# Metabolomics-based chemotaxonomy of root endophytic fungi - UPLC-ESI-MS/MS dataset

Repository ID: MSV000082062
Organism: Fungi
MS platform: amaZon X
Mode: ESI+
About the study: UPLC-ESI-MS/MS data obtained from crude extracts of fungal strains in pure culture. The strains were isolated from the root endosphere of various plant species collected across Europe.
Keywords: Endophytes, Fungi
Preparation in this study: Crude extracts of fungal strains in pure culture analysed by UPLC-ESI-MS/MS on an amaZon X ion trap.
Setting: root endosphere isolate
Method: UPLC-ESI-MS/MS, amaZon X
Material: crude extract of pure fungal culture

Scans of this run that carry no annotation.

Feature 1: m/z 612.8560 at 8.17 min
181.0471 ... 49, 287.0428 ... 30, 291.0725 ... 70, 303.0847 ... 163, 304.1312 ... 39, 305.0720 ... 47, 321.0562 ... 345, 322.1201 ... 33, 425.1097 ... 42, 443.1349 ... 49, 453.0865 ... 272, 454.0907 ... 79, 455.1352 ... 31, 471.0918 ... 314, 472.0821 ... 115, 495.1202 ... 32, 497.0936 ... 36, 513.0792 ... 33, 575.1558 ... 82, 576.1348 ... 39, 577.0831 ... 38, 592.6732 ... 42, 593.1063 ... 1000, 594.0825 ... 376, 595.1007 ... 161, 596.1836 ... 45

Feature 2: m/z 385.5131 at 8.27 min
135.1153 ... 85, 145.0945 ... 68, 147.1142 ... 67, 159.1549 ... 74, 161.1395 ... 78, 163.1104 ... 81, 173.1031 ... 69, 185.1216 ... 101, 187.1037 ... 82, 199.1407 ... 81, 201.1462 ... 122, 203.1287 ... 112, 213.1673 ... 150, 215.1451 ... 163, 217.1406 ... 88, 229.1575 ... 72, 231.1364 ... 164, 249.0990 ... 73, 259.1191 ... 88, 285.1699 ... 78, 311.2060 ... 68, 321.2198 ... 194, 337.2088 ... 132, 339.2221 ... 205, 349.2246 ... 513, 350.1953 ... 81, 367.2365 ... 1000, 368.1895 ... 201

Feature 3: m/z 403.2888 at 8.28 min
173.1500 ... 41, 189.1801 ... 45, 199.1675 ... 40, 201.2041 ... 54, 215.1680 ... 40, 231.1401 ... 44, 235.1429 ... 40, 257.1329 ... 33, 311.1996 ... 47, 321.2594 ... 49, 337.2551 ... 70, 339.2335 ... 96, 349.2473 ... 164, 350.2629 ... 49, 357.2829 ... 41, 357.9830 ... 31, 367.2288 ... 650, 368.2521 ... 186, 385.2126 ... 1000, 386.2298 ... 240

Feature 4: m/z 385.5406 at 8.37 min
133.1325 ... 90, 145.1203 ... 69, 149.1404 ... 82, 159.1252 ... 72, 161.0799 ... 70, 171.1425 ... 70, 175.1466 ... 71, 185.1146 ... 104, 187.0821 ... 80, 199.1095 ... 83, 201.1073 ... 141, 203.1583 ... 106, 213.1850 ... 128, 215.1193 ... 172, 217.1648 ... 112, 231.1099 ... 147, 239.0821 ... 92, 249.1103 ... 74, 255.2218 ... 74, 261.1113 ... 73, 267.2053 ... 76, 321.2491 ... 161, 337.2243 ... 167, 339.2120 ... 154, 349.2006 ... 522, 350.2042 ... 97, 367.2361 ... 1000, 368.2442 ... 220

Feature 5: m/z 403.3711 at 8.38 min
135.0402 ... 31, 185.0822 ... 40, 187.1101 ... 43, 189.1163 ... 60, 201.1555 ... 43, 203.1098 ... 57, 215.1281 ... 59, 231.0833 ... 43, 235.0287 ... 36, 257.1837 ... 45, 259.1351 ... 62, 275.1142 ... 32, 289.0882 ... 30, 307.0985 ... 42, 325.1461 ... 35, 337.2300 ... 88, 339.2793 ... 65, 349.1930 ... 165, 350.2167 ... 48, 355.2322 ... 42, 357.2621 ... 69, 357.9718 ... 133, 367.1992 ... 614, 368.2000 ... 128, 385.2074 ... 1000, 386.2029 ... 209

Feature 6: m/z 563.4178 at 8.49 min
203.0699 ... 158, 231.0770 ... 38, 247.1081 ... 46, 249.0794 ... 113, 273.0834 ... 228, 274.1213 ... 43, 275.1273 ... 101, 301.0534 ... 34, 303.0902 ... 32, 353.1216 ... 242, 354.1050 ... 60, 371.1612 ... 1000, 372.1558 ... 221, 423.1253 ... 339, 424.1172 ... 93, 439.0994 ... 41, 441.1427 ... 36, 465.0763 ... 71, 467.0719 ... 33, 475.1087 ... 481, 476.1119 ... 199, 477.0550 ... 37, 493.1036 ... 683, 494.0743 ... 207, 495.0830 ... 57, 527.1471 ... 62, 545.1390 ... 902, 546.1409 ... 299

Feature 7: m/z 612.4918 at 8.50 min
262.0622 ... 59, 286.1074 ... 136, 304.0962 ... 763, 305.0602 ... 145, 384.1381 ... 47, 400.1167 ... 129, 402.1628 ... 205, 408.1631 ... 75, 426.1872 ... 479, 427.2115 ... 146, 436.0944 ... 49, 444.1754 ... 255, 445.1822 ... 57, 454.0536 ... 147, 455.1269 ... 50, 472.0714 ... 432, 473.0572 ... 94, 552.1513 ... 184, 558.1138 ... 70, 563.1214 ... 63, 566.1809 ... 61, 570.1648 ... 197, 571.1388 ... 56, 576.1487 ... 326, 577.1935 ... 124, 594.1172 ... 1000, 595.1508 ... 333, 596.1105 ... 70

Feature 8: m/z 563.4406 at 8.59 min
203.0782 ... 60, 231.1001 ... 32, 247.0663 ... 41, 249.0938 ... 103, 273.1080 ... 156, 275.0698 ... 68, 301.0805 ... 37, 303.1279 ... 41, 353.1486 ... 108, 371.1417 ... 1000, 372.1656 ... 228, 423.1323 ... 173, 424.1356 ... 37, 475.0942 ... 283, 476.1127 ... 63, 493.1142 ... 309, 494.1181 ... 83, 527.1625 ... 38, 545.1415 ... 688, 546.1429 ... 196, 547.1578 ... 34

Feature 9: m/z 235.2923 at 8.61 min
105.1347 ... 63, 117.0153 ... 70, 119.0327 ... 39, 131.0503 ... 152, 133.1169 ... 106, 139.0988 ... 128, 140.9988 ... 131, 142.1044 ... 110, 147.0864 ... 220, 151.1208 ... 167, 152.0157 ... 44, 157.0277 ... 343, 159.1075 ... 1000, 161.0640 ... 126, 162.1116 ... 40, 167.0342 ... 57, 175.0924 ... 614, 176.1720 ... 441, 179.0688 ... 172, 185.0743 ... 435, 189.1171 ... 649, 191.1180 ... 614, 193.0684 ... 307, 202.0685 ... 72, 203.0461 ... 666, 205.1229 ... 70, 207.0615 ... 177, 217.0055 ... 99

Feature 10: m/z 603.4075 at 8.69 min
313.0950 ... 57, 393.1218 ... 53, 435.1170 ... 290, 436.2549 ... 48, 541.1320 ... 228, 542.1096 ... 83, 559.1726 ... 188, 560.2307 ... 62, 585.1074 ... 1000, 586.0989 ... 289, 587.0616 ... 55, 587.2413 ... 46

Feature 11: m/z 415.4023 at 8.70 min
119.0673 ... 1000, 120.0872 ... 99, 127.0676 ... 38, 133.0576 ... 141, 151.1152 ... 30, 228.7728 ... 32, 237.0222 ... 32, 241.0529 ... 32, 247.0105 ... 49, 277.1014 ... 93, 279.1126 ... 70, 295.0281 ... 275, 297.0033 ... 30, 397.1433 ... 93, 398.1830 ... 38

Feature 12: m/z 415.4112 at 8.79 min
117.1251 ... 49, 119.1002 ... 1000, 120.0763 ... 44, 127.0867 ... 47, 133.1361 ... 113, 144.9708 ... 35, 151.0433 ... 76, 247.0323 ... 56, 259.0087 ... 68, 277.0751 ... 90, 279.0370 ... 41, 286.9860 ... 88, 295.0408 ... 339, 303.0081 ... 75, 305.0373 ... 155, 395.1377 ... 86, 395.9897 ... 34, 397.1317 ... 163
